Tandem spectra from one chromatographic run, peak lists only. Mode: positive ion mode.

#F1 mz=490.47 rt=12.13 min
90.98 [273]
140.75 [360]
158.96 [586]
162.87 [240]
205.13 [293]
216.92 [779]
226.95 [793]
242.24 [233]
257.04 [366]
264.46 [273]
266.36 [293]
267.81 [386]
270.31 [293]
278.19 [260]
325.99 [266]
335.82 [326]
379.02 [306]
420.89 [246]
453.81 [293]
471.77 [253]
487.32 [246]
487.50 [293]
488.32 [313]
488.35 [400]
488.49 [240]
490.31 [313]
490.46 [999]
490.51 [326]
490.55 [233]

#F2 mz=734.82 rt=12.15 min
90.97 [100]
158.01 [90]
158.96 [206]
174.93 [88]
197.11 [90]
203.22 [88]
203.96 [131]
216.92 [104]
226.90 [139]
226.95 [999]
294.94 [153]
358.15 [84]
362.93 [161]
362.99 [104]
420.89 [84]
430.63 [88]
430.92 [292]
431.92 [176]
467.56 [112]
471.20 [102]
498.90 [133]
499.96 [90]
520.77 [94]
532.88 [100]
566.89 [139]
624.77 [88]
664.83 [118]
691.28 [84]
699.49 [86]
702.87 [80]
703.58 [96]
706.48 [88]
731.04 [84]
731.86 [118]
733.02 [110]
735.03 [90]

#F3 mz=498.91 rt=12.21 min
54.66 [38]
66.14 [32]
67.53 [53]
90.98 [53]
92.24 [44]
110.62 [46]
115.20 [44]
158.96 [90]
169.01 [40]
176.98 [38]
185.32 [34]
205.26 [35]
226.95 [999]
227.95 [60]
228.95 [33]
242.25 [45]
262.57 [35]
268.02 [34]
292.91 [42]
294.94 [65]
296.93 [36]
343.34 [33]
362.93 [229]
363.93 [68]
430.91 [53]
433.21 [32]
455.32 [31]
460.13 [33]
461.00 [35]
495.57 [64]
495.65 [48]
496.32 [111]
496.53 [40]
496.56 [79]
496.82 [40]
497.30 [34]

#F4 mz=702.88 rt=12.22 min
76.21 [73]
84.96 [63]
107.09 [66]
122.45 [69]
147.12 [72]
158.96 [476]
159.97 [128]
162.94 [67]
203.46 [76]
226.95 [999]
227.95 [90]
228.95 [70]
289.10 [241]
294.94 [187]
305.08 [98]
345.16 [404]
346.17 [135]
361.14 [177]
361.18 [74]
362.92 [351]
363.93 [104]
401.22 [181]
404.14 [163]
430.91 [772]
432.92 [97]
472.91 [66]
498.90 [170]
501.50 [73]
566.89 [270]
567.90 [74]
634.87 [97]
637.40 [70]
667.39 [66]
687.19 [69]
688.82 [66]
698.97 [69]

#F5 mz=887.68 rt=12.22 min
158.96 [74]
226.95 [348]
241.08 [90]
242.92 [59]
251.18 [67]
263.13 [74]
265.97 [87]
270.98 [61]
277.17 [59]
318.11 [85]
339.20 [59]
359.22 [57]
362.93 [233]
366.90 [71]
420.88 [64]
421.14 [62]
430.91 [125]
470.93 [66]
498.99 [57]
519.36 [80]
551.29 [64]
592.78 [79]
593.81 [72]
648.90 [57]
663.41 [67]
676.86 [87]
681.27 [61]
719.87 [67]
775.53 [192]
776.54 [131]
823.55 [66]
885.57 [51]
885.64 [59]
885.73 [57]
887.66 [999]
887.99 [67]

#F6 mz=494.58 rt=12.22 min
117.13 [55]
126.13 [59]
155.36 [71]
158.97 [84]
216.80 [66]
226.95 [484]
243.94 [51]
247.54 [58]
270.31 [64]
282.27 [66]
292.96 [64]
294.94 [102]
318.79 [74]
343.18 [68]
362.93 [159]
430.91 [40]
432.31 [51]
491.39 [48]
491.47 [48]
492.48 [58]
492.57 [62]
494.56 [999]

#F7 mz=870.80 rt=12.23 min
132.93 [92]
137.65 [94]
158.96 [182]
187.86 [86]
198.10 [92]
210.01 [82]
216.93 [86]
226.95 [999]
227.95 [113]
246.15 [98]
252.16 [90]
264.87 [94]
289.08 [109]
294.95 [98]
298.92 [92]
354.88 [84]
362.93 [283]
369.89 [96]
430.91 [260]
431.91 [88]
432.91 [92]
499.90 [96]
531.52 [86]
566.89 [295]
573.46 [88]
634.88 [119]
702.87 [149]
749.50 [84]
823.78 [92]
832.27 [98]
838.87 [101]
867.56 [237]
867.70 [92]
868.56 [165]
870.61 [86]
870.72 [84]

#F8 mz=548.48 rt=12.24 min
186.99 [31]
226.95 [32]
227.95 [27]
270.24 [27]
281.19 [29]
282.31 [25]
284.29 [24]
298.26 [22]
298.35 [24]
320.79 [26]
326.31 [27]
342.49 [22]
389.27 [24]
458.32 [23]
458.78 [25]
462.12 [25]
463.57 [25]
464.53 [24]
474.75 [23]
482.52 [29]
482.84 [24]
487.86 [27]
492.54 [30]
504.76 [25]
508.56 [32]
517.32 [26]
545.36 [80]
545.53 [23]
545.57 [21]
548.17 [26]
548.28 [22]
548.34 [27]
548.37 [22]
548.46 [999]
548.56 [33]
548.83 [57]

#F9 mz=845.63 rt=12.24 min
158.96 [44]
189.09 [74]
218.09 [44]
226.95 [68]
233.08 [40]
243.93 [41]
270.99 [45]
279.08 [171]
280.09 [73]
281.10 [67]
294.93 [65]
294.96 [41]
298.09 [62]
319.29 [44]
362.93 [61]
406.92 [46]
417.28 [40]
477.32 [41]
561.37 [68]
562.35 [46]
621.37 [44]
665.43 [44]
673.46 [148]
674.46 [90]
675.47 [49]
702.85 [65]
733.49 [93]
734.48 [106]
785.59 [140]
786.59 [100]
842.65 [162]
843.59 [43]
843.65 [67]
843.77 [41]
845.60 [999]
845.71 [79]

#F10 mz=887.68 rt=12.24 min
69.10 [53]
158.96 [51]
201.95 [59]
226.95 [271]
235.13 [48]
293.57 [49]
311.30 [51]
317.90 [51]
329.06 [49]
335.21 [73]
336.92 [51]
339.28 [60]
341.00 [49]
344.86 [48]
362.92 [90]
391.28 [48]
401.94 [49]
403.89 [52]
430.91 [48]
502.85 [51]
557.04 [49]
566.83 [52]
578.51 [62]
589.33 [51]
646.39 [49]
663.40 [70]
664.39 [49]
689.52 [71]
761.04 [62]
775.53 [172]
821.00 [49]
843.57 [57]
883.56 [49]
884.56 [59]
885.81 [53]
887.65 [999]

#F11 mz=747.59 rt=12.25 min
226.95 [29]
631.43 [20]
693.34 [59]
694.34 [30]
709.38 [999]
710.38 [328]
711.38 [240]
712.38 [25]
745.55 [35]
747.57 [66]
747.84 [35]

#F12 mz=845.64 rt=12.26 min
48.11 [35]
145.10 [36]
154.75 [49]
156.81 [39]
158.96 [85]
161.10 [35]
207.10 [53]
217.09 [44]
226.95 [122]
233.09 [40]
235.09 [87]
245.16 [39]
261.08 [64]
271.01 [36]
279.09 [197]
280.09 [35]
297.09 [141]
301.17 [36]
334.23 [47]
430.92 [49]
450.22 [41]
558.84 [37]
561.32 [41]
673.46 [76]
674.44 [60]
674.47 [64]
680.94 [43]
733.49 [136]
734.49 [41]
785.59 [122]
786.59 [111]
787.60 [80]
842.63 [89]
843.65 [88]
845.61 [999]
845.97 [39]

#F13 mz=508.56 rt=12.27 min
82.75 [75]
130.12 [80]
158.96 [75]
174.26 [75]
226.95 [75]
227.95 [80]
238.95 [80]
242.54 [92]
243.29 [71]
256.26 [265]
259.29 [67]
267.60 [92]
270.32 [71]
282.33 [92]
284.30 [77]
285.30 [84]
306.89 [77]
306.98 [86]
326.34 [71]
330.79 [105]
354.07 [71]
394.90 [77]
413.30 [73]
438.23 [71]
443.42 [84]
485.47 [67]
491.54 [69]
506.54 [196]
506.58 [78]
508.34 [78]
508.40 [73]
508.54 [999]

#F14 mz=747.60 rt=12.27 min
226.95 [29]
635.44 [24]
636.45 [28]
653.31 [28]
693.34 [38]
694.35 [24]
695.37 [26]
709.38 [999]
710.38 [408]
711.38 [259]
712.39 [49]
744.67 [22]
745.55 [34]
747.57 [112]
747.86 [24]

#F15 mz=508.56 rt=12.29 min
158.96 [72]
167.13 [74]
226.95 [197]
242.28 [88]
242.92 [93]
254.29 [64]
256.27 [69]
257.26 [125]
257.78 [60]
268.30 [76]
284.29 [117]
298.32 [70]
306.90 [81]
340.16 [69]
362.95 [64]
386.31 [69]
390.29 [65]
396.86 [72]
422.75 [77]
439.15 [64]
440.15 [81]
441.29 [65]
449.81 [82]
471.78 [74]
480.50 [60]
489.27 [64]
496.66 [117]
505.32 [57]
505.51 [74]
506.53 [124]
508.23 [89]
508.54 [999]

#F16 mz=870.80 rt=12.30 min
48.09 [117]
158.96 [98]
159.97 [101]
163.07 [84]
200.95 [119]
209.08 [98]
226.95 [999]
227.95 [94]
252.65 [82]
291.19 [88]
322.96 [82]
336.16 [98]
336.91 [103]
362.93 [293]
404.92 [119]
430.92 [281]
466.22 [84]
466.53 [90]
498.90 [212]
499.91 [151]
566.89 [117]
589.45 [80]
634.87 [126]
634.92 [96]
651.49 [80]
666.83 [103]
702.87 [126]
767.69 [90]
809.74 [121]
838.83 [82]
867.56 [103]
867.61 [88]
868.57 [134]
868.69 [128]
870.67 [92]
870.79 [101]

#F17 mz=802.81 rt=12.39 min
100.12 [85]
158.96 [164]
204.97 [90]
225.12 [106]
226.95 [999]
227.94 [81]
228.95 [79]
242.93 [94]
251.25 [114]
294.94 [179]
362.92 [258]
394.85 [73]
430.91 [171]
431.92 [106]
447.91 [81]
447.97 [127]
478.94 [81]
498.90 [246]
499.89 [87]
515.89 [79]
516.35 [102]
566.89 [139]
567.91 [98]
597.38 [81]
631.44 [83]
634.88 [94]
702.87 [90]
733.58 [92]
736.06 [85]
737.42 [79]
745.80 [92]
765.28 [98]
770.86 [77]
798.74 [83]
800.69 [73]
802.70 [106]

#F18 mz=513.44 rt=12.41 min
67.93 [70]
90.98 [98]
107.97 [64]
188.99 [81]
208.89 [62]
226.95 [368]
242.93 [241]
243.01 [67]
243.93 [57]
312.33 [69]
356.26 [64]
362.93 [50]
446.15 [79]
472.36 [60]
510.55 [162]
510.59 [43]
510.85 [64]
511.32 [55]
511.55 [48]
511.82 [69]
513.42 [999]
513.56 [41]
513.65 [86]

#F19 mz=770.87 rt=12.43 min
114.68 [57]
135.00 [58]
141.03 [51]
158.96 [209]
159.00 [51]
170.63 [43]
198.96 [46]
221.03 [51]
226.80 [64]
226.95 [999]
227.95 [59]
277.14 [58]
277.82 [43]
294.94 [80]
309.95 [47]
357.16 [43]
362.93 [257]
363.93 [70]
371.16 [49]
373.89 [45]
430.91 [285]
431.93 [58]
432.92 [52]
498.90 [256]
499.91 [67]
500.90 [56]
530.13 [45]
566.89 [265]
567.91 [48]
634.87 [113]
701.41 [48]
702.86 [46]
715.62 [45]
767.74 [44]
768.56 [44]
768.83 [43]

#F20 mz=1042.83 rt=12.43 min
87.27 [94]
151.10 [83]
158.96 [250]
161.34 [96]
226.89 [87]
226.95 [999]
227.96 [135]
235.13 [120]
282.19 [87]
294.93 [239]
353.83 [78]
362.93 [409]
363.93 [89]
430.92 [363]
437.14 [98]
472.92 [85]
498.90 [174]
499.91 [113]
513.43 [81]
537.57 [150]
583.87 [100]
651.83 [94]
683.02 [89]
725.90 [78]
770.86 [229]
821.86 [98]
838.84 [150]
873.32 [81]
906.84 [176]
907.88 [87]
941.84 [100]
985.75 [81]
1023.36 [89]
1038.78 [81]
1039.75 [87]
1042.96 [91]

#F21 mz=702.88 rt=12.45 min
69.57 [48]
135.03 [47]
155.96 [40]
158.96 [371]
188.70 [45]
189.18 [60]
226.95 [788]
227.03 [54]
227.95 [40]
244.29 [42]
249.78 [42]
255.12 [45]
289.09 [67]
294.94 [66]
305.28 [50]
345.19 [44]
346.17 [59]
348.08 [44]
351.23 [48]
362.92 [404]
363.93 [107]
407.91 [40]
409.89 [46]
430.86 [40]
430.91 [999]
431.92 [139]
432.91 [138]
432.96 [45]
495.56 [42]
498.90 [162]
566.89 [259]
634.88 [55]
636.90 [56]
669.45 [44]
699.48 [62]
702.87 [49]

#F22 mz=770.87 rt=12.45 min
53.38 [50]
66.85 [58]
124.26 [53]
158.96 [222]
189.16 [57]
190.42 [55]
210.02 [51]
220.19 [59]
226.95 [999]
227.95 [55]
252.46 [53]
352.92 [76]
360.97 [58]
362.93 [270]
364.94 [57]
417.05 [50]
430.78 [50]
430.91 [307]
432.92 [96]
473.07 [114]
498.90 [318]
499.90 [60]
500.90 [73]
502.35 [57]
566.89 [248]
567.90 [50]
568.88 [73]
634.88 [86]
649.50 [59]
688.61 [67]
709.18 [50]
709.93 [63]
714.64 [55]
723.95 [53]
769.24 [55]
770.84 [81]

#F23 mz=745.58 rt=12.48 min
132.99 [84]
158.96 [140]
198.11 [82]
218.92 [70]
226.95 [228]
352.85 [59]
352.90 [69]
362.92 [64]
386.87 [59]
404.91 [75]
407.90 [76]
409.01 [73]
448.90 [76]
489.21 [69]
492.90 [81]
514.87 [61]
521.30 [59]
522.61 [61]
524.32 [59]
541.81 [73]
582.13 [64]
605.44 [70]
612.86 [65]
613.88 [61]
625.56 [69]
634.44 [100]
693.35 [114]
694.52 [78]
694.86 [82]
709.38 [999]
709.68 [70]
710.39 [105]
743.59 [62]
743.73 [59]
745.55 [353]
745.83 [79]

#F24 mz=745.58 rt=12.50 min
158.96 [128]
167.03 [92]
226.95 [130]
243.67 [94]
263.20 [79]
266.43 [94]
336.93 [90]
343.38 [76]
372.18 [74]
404.91 [81]
430.90 [83]
456.82 [81]
460.30 [74]
472.89 [88]
474.94 [155]
475.36 [97]
516.44 [88]
521.30 [295]
522.32 [81]
542.93 [74]
544.26 [83]
566.89 [77]
591.35 [88]
633.42 [90]
635.44 [144]
693.35 [140]
694.58 [74]
700.58 [83]
709.38 [999]
710.38 [79]
738.29 [86]
742.71 [86]
743.50 [77]
745.47 [77]
745.56 [297]
745.84 [110]

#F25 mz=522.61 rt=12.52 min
97.26 [17]
135.05 [16]
150.94 [14]
176.04 [22]
182.90 [18]
184.89 [29]
185.90 [21]
226.96 [43]
265.97 [17]
270.32 [35]
271.35 [31]
294.94 [15]
312.46 [15]
320.87 [27]
330.86 [23]
338.85 [17]
352.91 [16]
354.41 [18]
361.75 [15]
362.93 [19]
389.35 [16]
394.33 [16]
396.27 [23]
417.27 [21]
436.00 [16]
466.14 [17]
484.99 [19]
504.56 [15]
518.62 [15]
519.85 [23]
520.59 [16]
521.04 [16]
522.49 [15]
522.53 [17]
522.61 [999]
522.86 [19]

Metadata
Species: Cyanobacteria
Instrument: maXis
Preparation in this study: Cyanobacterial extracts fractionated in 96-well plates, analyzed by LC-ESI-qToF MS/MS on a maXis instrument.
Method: LC-ESI-qToF MS/MS, maXis
Project: Cyanobacteria
